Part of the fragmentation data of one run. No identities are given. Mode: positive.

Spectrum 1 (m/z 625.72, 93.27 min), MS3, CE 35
183.1242 (5), 285.5259 (7), 341.4484 (100), 395.4639 (6)

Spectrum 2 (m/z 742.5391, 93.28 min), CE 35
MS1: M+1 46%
601.5410 (100)

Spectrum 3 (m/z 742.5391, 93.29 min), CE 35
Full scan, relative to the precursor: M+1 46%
601.5688 (100), 602.5984 (21)

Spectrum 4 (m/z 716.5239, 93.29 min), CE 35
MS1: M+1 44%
575.5172 (100)

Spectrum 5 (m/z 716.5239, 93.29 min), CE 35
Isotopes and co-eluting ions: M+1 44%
575.5317 (100), 576.5726 (8)

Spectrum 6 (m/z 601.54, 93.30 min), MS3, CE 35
175.0257 (12), 191.0586 (10), 207.0621 (6), 211.2370 (5), 235.4361 (5), 245.2117 (23), 247.2512 (23), 249.3041 (4), 255.1945 (6), 263.3523 (80), 265.2864 (100), 319.4559 (43), 321.4378 (3), 339.3782 (12), 391.4673 (4), 509.7338 (12), 527.5200 (38), 545.5965 (8)

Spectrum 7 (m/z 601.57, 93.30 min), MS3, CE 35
175.1830 (5), 176.9288 (6), 209.0913 (4), 235.2232 (5), 237.3782 (4), 245.2318 (14), 247.2984 (7), 255.2320 (7), 263.2784 (63), 265.2945 (100), 283.1531 (5), 319.2515 (63), 321.3323 (13), 335.3339 (5), 339.1785 (4), 395.8503 (3), 415.9011 (3), 491.6993 (6), 509.6102 (15), 527.5989 (45), 545.7202 (3)

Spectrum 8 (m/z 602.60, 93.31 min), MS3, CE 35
177.1204 (8), 189.2385 (6), 234.8097 (7), 245.0654 (8), 247.3358 (19), 248.1120 (12), 263.2928 (80), 264.3292 (7), 265.3314 (100), 266.3722 (33), 273.2927 (8), 319.3256 (49), 320.3102 (25), 321.2107 (7), 323.5758 (6), 405.5544 (6), 430.6720 (6), 457.7837 (8), 510.4417 (16), 527.6046 (22), 528.6381 (7), 545.1375 (10)

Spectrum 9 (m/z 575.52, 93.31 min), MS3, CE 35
175.1241 (17), 177.0465 (8), 189.1390 (15), 195.0704 (16), 199.2733 (6), 203.2278 (10), 207.0373 (6), 219.1897 (7), 221.0219 (7), 239.2208 (68), 245.2092 (33), 263.2547 (100), 265.0325 (7), 295.4348 (9), 301.2719 (17), 313.4817 (6), 319.3386 (72), 321.3252 (8), 369.6293 (6), 465.4252 (9), 501.4874 (52), 519.5856 (21)

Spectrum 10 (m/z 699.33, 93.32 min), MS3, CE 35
281.1748 (100)

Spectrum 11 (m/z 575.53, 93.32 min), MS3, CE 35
162.9646 (13), 175.2618 (17), 176.8798 (7), 185.2322 (10), 189.1196 (12), 191.0582 (12), 193.1289 (8), 203.3193 (15), 219.1725 (6), 221.0926 (11), 235.2292 (8), 239.1418 (55), 245.1317 (30), 263.2973 (100), 265.2339 (11), 283.4323 (10), 301.4235 (13), 313.2817 (17), 319.3699 (67), 483.6194 (7), 501.6845 (62), 519.4033 (8)

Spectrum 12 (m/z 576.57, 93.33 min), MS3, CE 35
162.9918 (11), 175.2548 (16), 177.1261 (17), 189.0859 (14), 203.2196 (9), 235.0743 (9), 239.1212 (76), 245.2427 (24), 249.2520 (9), 263.2468 (86), 264.1364 (12), 283.3268 (8), 295.3339 (14), 297.3886 (11), 301.1730 (14), 319.3746 (100), 320.4113 (12), 451.5435 (7), 455.8602 (8), 483.7097 (9), 501.5477 (34), 519.6849 (8)

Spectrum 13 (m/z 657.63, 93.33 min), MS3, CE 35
236.3405 (6), 250.7929 (3), 474.6191 (30), 598.3337 (100)

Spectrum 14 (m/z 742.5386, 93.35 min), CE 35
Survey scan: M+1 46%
601.5278 (100)

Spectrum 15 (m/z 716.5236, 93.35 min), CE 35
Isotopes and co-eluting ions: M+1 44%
575.5120 (100)

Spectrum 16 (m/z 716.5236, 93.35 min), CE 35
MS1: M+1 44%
575.5056 (100), 576.5544 (7)

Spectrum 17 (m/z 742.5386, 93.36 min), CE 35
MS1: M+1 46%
601.6133 (17), 602.5624 (73), 603.6377 (100)

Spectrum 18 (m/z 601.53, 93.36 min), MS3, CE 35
175.1556 (7), 200.8641 (3), 207.3118 (3), 227.3855 (3), 243.3283 (5), 245.1711 (7), 247.2995 (24), 249.3176 (7), 255.6367 (3), 263.1703 (50), 265.3510 (100), 283.0798 (3), 319.3169 (31), 321.3546 (4), 335.4453 (5), 339.1833 (8), 405.5653 (3), 445.8445 (3), 509.5800 (7), 527.5159 (25), 565.6902 (4), 583.6310 (3)

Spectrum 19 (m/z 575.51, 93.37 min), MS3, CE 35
162.9573 (11), 167.0685 (15), 177.1635 (8), 179.0402 (8), 188.9493 (6), 193.2911 (8), 199.1331 (9), 201.1482 (7), 234.8512 (6), 237.2470 (8), 239.0781 (87), 245.3978 (46), 249.1627 (16), 261.2798 (7), 263.2122 (100), 297.3250 (12), 301.2944 (10), 319.3301 (59), 371.5294 (8), 483.4910 (6), 501.5177 (31), 519.5562 (5)

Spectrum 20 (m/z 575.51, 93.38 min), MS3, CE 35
175.0495 (10), 177.1195 (15), 185.0774 (11), 189.2027 (8), 193.1845 (8), 199.3445 (7), 201.3481 (7), 235.0898 (6), 238.5235 (14), 239.2074 (59), 245.2860 (21), 249.1609 (11), 250.8955 (9), 263.2166 (98), 273.0783 (8), 295.2256 (9), 313.2108 (9), 319.3594 (100), 335.4077 (9), 483.4771 (12), 501.8159 (18), 519.4900 (20)

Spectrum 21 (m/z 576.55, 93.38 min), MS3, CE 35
163.0675 (7), 173.2762 (7), 175.0218 (15), 189.2173 (14), 199.0447 (6), 201.1406 (7), 205.3131 (6), 221.3323 (9), 235.2802 (5), 239.1263 (79), 245.3190 (17), 261.1174 (5), 263.1924 (100), 277.5615 (6), 297.3330 (5), 301.3983 (7), 319.3134 (89), 321.3500 (6), 403.4655 (7), 483.4597 (19), 501.4978 (28), 519.6446 (17)

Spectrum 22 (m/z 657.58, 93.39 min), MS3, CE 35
184.1133 (6), 225.2418 (5), 335.7026 (9), 365.5029 (6), 366.4263 (4), 375.4811 (5), 474.4124 (25), 598.3948 (100)

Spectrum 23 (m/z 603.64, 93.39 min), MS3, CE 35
228.2970 (11), 247.2036 (43), 248.1837 (43), 249.1671 (14), 250.2257 (12), 260.2789 (14), 263.2297 (12), 264.4717 (37), 265.4046 (100), 266.4297 (42), 267.2581 (31), 279.2882 (14), 302.1605 (10), 320.2547 (22), 321.4145 (18), 339.2053 (16), 430.4114 (20), 492.4120 (14), 511.1463 (38), 511.8038 (15), 527.7230 (32), 529.5992 (65)

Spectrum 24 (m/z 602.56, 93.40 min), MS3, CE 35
263.2145 (43), 264.2854 (14), 265.2945 (22), 266.3425 (22), 273.2436 (42), 283.5172 (80), 319.1301 (100), 320.0065 (42), 339.1980 (40), 527.4925 (43), 565.7798 (19), 583.4011 (25)

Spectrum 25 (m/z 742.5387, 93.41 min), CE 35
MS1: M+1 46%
601.5320 (100)

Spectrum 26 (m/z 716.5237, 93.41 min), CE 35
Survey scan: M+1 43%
575.5247 (100)

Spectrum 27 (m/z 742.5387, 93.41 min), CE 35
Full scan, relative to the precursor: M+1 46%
601.5760 (8), 602.7090 (27), 603.6663 (100)

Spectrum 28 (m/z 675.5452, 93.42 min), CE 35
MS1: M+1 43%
598.4540 (3), 657.4423 (100), 658.4497 (15)

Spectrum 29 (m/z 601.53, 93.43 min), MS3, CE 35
175.0037 (6), 177.2646 (5), 189.1139 (4), 191.1740 (4), 213.1055 (4), 239.3567 (4), 245.1388 (17), 247.3129 (17), 249.4082 (13), 263.2680 (92), 265.3066 (100), 285.2425 (5), 301.5328 (11), 319.3310 (60), 321.3661 (15), 323.5561 (4), 337.4844 (4), 339.2796 (12), 397.5018 (6), 509.5224 (10), 527.5521 (41), 545.7752 (9)

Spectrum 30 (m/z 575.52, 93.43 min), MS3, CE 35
175.1828 (13), 191.1506 (8), 201.1756 (15), 213.3864 (18), 219.4297 (4), 220.9477 (14), 237.2204 (4), 239.0695 (52), 245.2940 (23), 249.3014 (12), 255.2863 (10), 263.2062 (100), 289.1663 (5), 295.1873 (4), 301.3190 (28), 313.4292 (7), 319.3172 (92), 385.4135 (4), 389.1311 (8), 483.5845 (6), 501.6240 (44), 539.6981 (4)

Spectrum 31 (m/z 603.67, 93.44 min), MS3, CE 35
191.3388 (31), 211.1486 (32), 247.3997 (12), 248.4274 (33), 249.2667 (17), 250.4326 (12), 263.3218 (65), 264.3209 (50), 265.2542 (60), 266.2534 (100), 267.2929 (23), 319.4522 (16), 320.2536 (54), 321.4286 (14), 339.3030 (13), 375.6398 (24), 388.1702 (19), 394.3007 (25), 428.5905 (14), 463.4954 (34), 511.6897 (22), 529.5559 (62)

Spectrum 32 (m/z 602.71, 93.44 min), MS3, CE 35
226.0597 (41), 246.3140 (26), 247.3955 (53), 263.1257 (29), 265.3533 (100), 266.3085 (39), 267.1779 (32), 277.5379 (47), 285.2885 (20), 302.7050 (25), 303.4247 (11), 320.4579 (35), 321.0872 (62), 340.3143 (38), 371.3971 (38)

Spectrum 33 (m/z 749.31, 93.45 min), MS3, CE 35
198.6083 (12), 221.3691 (20), 247.1412 (28), 265.0330 (16), 291.1333 (32), 309.1096 (31), 317.5658 (17), 335.0231 (28), 341.4533 (27), 353.1541 (100), 397.2360 (30), 422.6414 (28), 423.4145 (14), 440.7260 (11), 513.1310 (12), 529.3994 (29), 617.4645 (13), 623.3685 (22), 644.2646 (16), 661.4720 (40), 705.5850 (26), 731.3881 (11)

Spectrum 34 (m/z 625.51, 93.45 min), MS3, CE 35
341.4514 (100)

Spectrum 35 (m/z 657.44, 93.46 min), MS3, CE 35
184.2491 (11), 393.5296 (9), 474.4968 (25), 598.4292 (100)

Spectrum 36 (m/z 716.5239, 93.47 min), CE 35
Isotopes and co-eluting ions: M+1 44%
576.4458 (100), 577.5140 (26)

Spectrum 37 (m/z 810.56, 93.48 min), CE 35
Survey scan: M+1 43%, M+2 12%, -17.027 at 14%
291.2893 (7), 309.0192 (3), 335.0140 (4), 353.1091 (3), 441.1458 (4), 705.3235 (4), 749.3863 (4), 793.3484 (100)

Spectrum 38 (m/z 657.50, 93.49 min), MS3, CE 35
184.0536 (15), 236.7249 (3), 287.2192 (8), 474.5655 (52), 598.4833 (100)

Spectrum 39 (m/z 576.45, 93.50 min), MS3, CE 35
163.2302 (15), 175.1830 (33), 192.1209 (8), 213.1320 (10), 221.4657 (8), 239.2047 (47), 240.2778 (18), 245.3788 (52), 246.2751 (13), 251.3764 (8), 263.2072 (72), 264.3011 (100), 284.3242 (15), 297.4399 (18), 298.1208 (8), 314.4556 (20), 319.4574 (22), 320.4128 (8), 336.4546 (17), 389.2297 (13), 502.4436 (52), 540.8290 (11)

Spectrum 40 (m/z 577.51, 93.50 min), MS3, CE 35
175.2119 (13), 209.2439 (22), 222.2964 (11), 235.2076 (11), 236.3449 (16), 237.2832 (29), 239.1187 (30), 240.0451 (70), 245.3274 (26), 263.3190 (100), 264.3273 (59), 265.4155 (22), 267.2203 (17), 283.4367 (22), 297.3096 (11), 319.4519 (16), 320.5385 (97), 321.3581 (30), 335.3624 (28), 424.6265 (10), 502.6611 (44), 503.7755 (40)

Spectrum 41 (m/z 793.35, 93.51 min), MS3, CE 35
291.3680 (34), 309.2151 (100), 397.2842 (69), 446.9755 (53), 617.2469 (87), 661.7213 (28), 705.2433 (34)

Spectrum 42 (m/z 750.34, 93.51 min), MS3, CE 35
219.0869 (14), 224.4714 (18), 247.2078 (14), 260.7694 (9), 291.2483 (56), 292.3312 (13), 310.3854 (9), 335.1444 (10), 341.2969 (17), 353.3162 (56), 361.4739 (22), 397.5172 (26), 431.1363 (17), 514.5527 (11), 574.0503 (19), 579.6516 (11), 617.3812 (17), 623.8286 (100), 661.3597 (11), 662.5892 (41), 705.1247 (9), 706.6354 (39)

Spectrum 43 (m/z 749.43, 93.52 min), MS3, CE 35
279.6734 (26), 308.9754 (33), 441.6259 (69), 485.4888 (26), 617.1775 (100), 661.5684 (70), 690.2442 (37), 705.5554 (30)

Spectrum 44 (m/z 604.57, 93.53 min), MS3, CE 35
176.0253 (21), 192.4908 (24), 204.3232 (85), 222.1643 (21), 247.2361 (48), 248.0614 (75), 265.3834 (66), 266.2578 (70), 267.3878 (100), 319.1168 (60), 320.4058 (47), 321.2064 (46), 322.1710 (34), 339.7484 (62), 340.7629 (65), 408.4308 (37), 511.7283 (28), 512.5482 (25), 527.4336 (29), 529.0751 (53), 529.7137 (24), 530.5986 (79)

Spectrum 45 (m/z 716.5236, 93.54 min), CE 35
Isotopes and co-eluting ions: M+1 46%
576.4684 (100), 577.5258 (81)

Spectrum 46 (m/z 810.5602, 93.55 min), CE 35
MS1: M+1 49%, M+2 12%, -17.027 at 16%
255.1828 (7), 306.9363 (4), 319.0884 (3), 335.4033 (4), 397.2807 (8), 419.3291 (7), 459.3456 (3), 485.4643 (5), 705.9664 (6), 749.4878 (6), 793.2988 (100)

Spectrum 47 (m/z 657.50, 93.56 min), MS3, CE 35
184.0693 (35), 236.3221 (11), 278.4847 (38), 474.4995 (55), 490.9253 (8), 598.7676 (100)

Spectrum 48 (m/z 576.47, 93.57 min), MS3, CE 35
175.0072 (50), 176.0369 (38), 203.0976 (18), 204.4674 (18), 214.3260 (15), 239.1202 (68), 240.2791 (18), 245.1691 (45), 246.2670 (16), 249.5374 (25), 260.4008 (14), 263.2546 (40), 264.2130 (100), 298.3890 (16), 313.3763 (25), 319.4431 (51), 320.3493 (77), 466.3157 (17), 484.4124 (19), 502.5941 (55), 520.1247 (17), 520.7338 (16)

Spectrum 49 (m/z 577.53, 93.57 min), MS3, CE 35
162.9210 (11), 175.0716 (24), 177.0256 (42), 199.4662 (11), 201.0775 (12), 220.2395 (20), 221.3378 (18), 237.1901 (42), 238.9470 (63), 240.1721 (53), 259.2004 (12), 263.2100 (100), 264.3421 (88), 265.3651 (28), 302.3897 (33), 319.7551 (75), 320.4887 (69), 362.3644 (18), 450.7725 (15), 466.5512 (17), 502.5474 (56), 520.4896 (11)

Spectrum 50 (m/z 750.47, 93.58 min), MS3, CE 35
218.5625 (17), 279.1494 (12), 291.1155 (38), 292.5229 (30), 318.4242 (100), 335.1724 (22), 336.0324 (32), 353.2814 (50), 537.5117 (13), 556.1177 (38), 558.5588 (9), 574.3945 (17), 601.0429 (17), 624.3265 (15), 643.9599 (20), 662.8521 (17), 706.5409 (15)

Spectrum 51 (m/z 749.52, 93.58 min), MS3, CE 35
207.3025 (100), 265.1567 (34), 291.2812 (15), 317.4803 (18), 343.5456 (20), 367.2486 (76), 425.4049 (15), 535.2163 (44), 573.0935 (11), 661.3185 (70)

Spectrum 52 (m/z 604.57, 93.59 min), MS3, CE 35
201.0403 (12), 207.2878 (24), 246.3080 (22), 247.4610 (19), 256.2469 (8), 263.2823 (35), 264.4257 (46), 265.2346 (100), 266.2970 (57), 268.5182 (11), 278.3124 (15), 303.6612 (19), 321.4753 (12), 322.4361 (29), 339.4402 (51), 340.5363 (12), 415.3678 (14), 418.5665 (15), 529.8935 (7), 530.7635 (12), 547.3889 (17), 548.6157 (19)

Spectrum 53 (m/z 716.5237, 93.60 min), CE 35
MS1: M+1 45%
575.5356 (12), 576.7426 (22), 577.5515 (100)

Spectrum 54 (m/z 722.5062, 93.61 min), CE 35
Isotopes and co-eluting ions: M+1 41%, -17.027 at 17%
291.2898 (7), 335.1340 (3), 353.0641 (3), 579.2111 (4), 617.2379 (5), 705.3002 (100)

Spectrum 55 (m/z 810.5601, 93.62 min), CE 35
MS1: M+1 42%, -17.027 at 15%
291.2729 (5), 309.1366 (3), 335.0685 (3), 397.1810 (5), 573.4739 (5), 661.3761 (3), 705.4487 (4), 749.3101 (7), 792.8460 (16), 793.4797 (100)

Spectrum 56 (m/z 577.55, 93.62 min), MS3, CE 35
176.3654 (27), 185.2973 (14), 190.1138 (19), 205.0213 (15), 227.4148 (15), 239.1336 (58), 240.1291 (38), 245.1488 (45), 246.4038 (39), 247.0803 (20), 250.0808 (21), 263.1901 (65), 264.1930 (96), 292.3397 (14), 295.3370 (15), 302.3118 (24), 313.6891 (28), 319.3237 (89), 320.3063 (100), 328.6648 (17), 375.7217 (14), 502.5173 (98)

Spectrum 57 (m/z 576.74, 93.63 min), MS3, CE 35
163.0598 (11), 175.1943 (38), 176.0928 (16), 178.9738 (18), 189.0860 (29), 213.1532 (17), 222.0822 (11), 227.3726 (10), 237.1250 (22), 238.9872 (100), 240.1510 (52), 245.2439 (29), 249.4126 (12), 256.2991 (18), 263.1772 (84), 264.2559 (66), 297.5148 (16), 302.2852 (17), 319.5064 (41), 389.4220 (11), 474.7523 (31), 502.2783 (65)

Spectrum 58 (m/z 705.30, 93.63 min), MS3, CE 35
218.8455 (9), 221.0568 (11), 231.2386 (12), 279.0945 (21), 289.5430 (12), 291.1569 (100), 296.7880 (15), 299.2131 (18), 309.0067 (8), 317.3119 (20), 323.0685 (13), 335.1987 (19), 379.0538 (16), 422.8272 (8), 441.4531 (8), 485.3506 (13), 535.4088 (15), 554.9671 (13), 573.4824 (19), 579.3240 (17), 617.2658 (31), 660.9585 (20)

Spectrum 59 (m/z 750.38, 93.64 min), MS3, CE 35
218.5400 (24), 236.3840 (32), 247.6153 (63), 276.3896 (24), 290.9992 (100), 297.0464 (30), 311.1477 (30), 317.9123 (28), 336.0988 (25), 343.5815 (32), 353.2341 (29), 387.2363 (45), 441.2085 (82), 442.2221 (34), 485.3314 (36), 512.3899 (27), 606.2941 (22), 623.6710 (52), 668.6157 (55), 705.2006 (22), 705.9532 (69), 706.6230 (33)

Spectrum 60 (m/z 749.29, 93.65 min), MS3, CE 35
291.1397 (72), 335.4416 (100), 469.0353 (38), 661.1769 (72), 690.7354 (48)

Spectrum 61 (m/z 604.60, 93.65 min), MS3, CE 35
222.1815 (12), 231.1293 (24), 238.2507 (9), 246.0399 (19), 247.2842 (52), 248.2855 (45), 264.4134 (19), 265.4474 (100), 266.2093 (57), 267.5569 (15), 320.3620 (8), 321.4312 (8), 330.3041 (20), 339.3138 (14), 340.4993 (62), 342.5821 (6), 372.3961 (11), 382.5750 (19), 432.4128 (17), 455.8090 (9), 510.5583 (7), 530.5984 (28)

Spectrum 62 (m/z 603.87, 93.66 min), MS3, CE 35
180.9682 (19), 189.9485 (9), 191.3145 (13), 230.3297 (18), 248.4995 (36), 249.3903 (19), 263.2574 (22), 265.6366 (54), 266.4518 (100), 267.4951 (61), 286.3983 (16), 293.3264 (30), 322.1297 (10), 323.3212 (12), 339.4409 (46), 346.5499 (10), 386.3626 (21), 388.5435 (41), 511.4134 (26), 528.7203 (15), 530.1793 (69), 530.8809 (23)

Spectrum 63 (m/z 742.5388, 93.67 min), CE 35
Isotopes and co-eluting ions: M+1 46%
601.5587 (100), 602.6183 (64)

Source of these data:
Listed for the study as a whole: food metagenome, blank sample
Instrument: LTQ-FT (Thermo Fisher Scientific)
Sample: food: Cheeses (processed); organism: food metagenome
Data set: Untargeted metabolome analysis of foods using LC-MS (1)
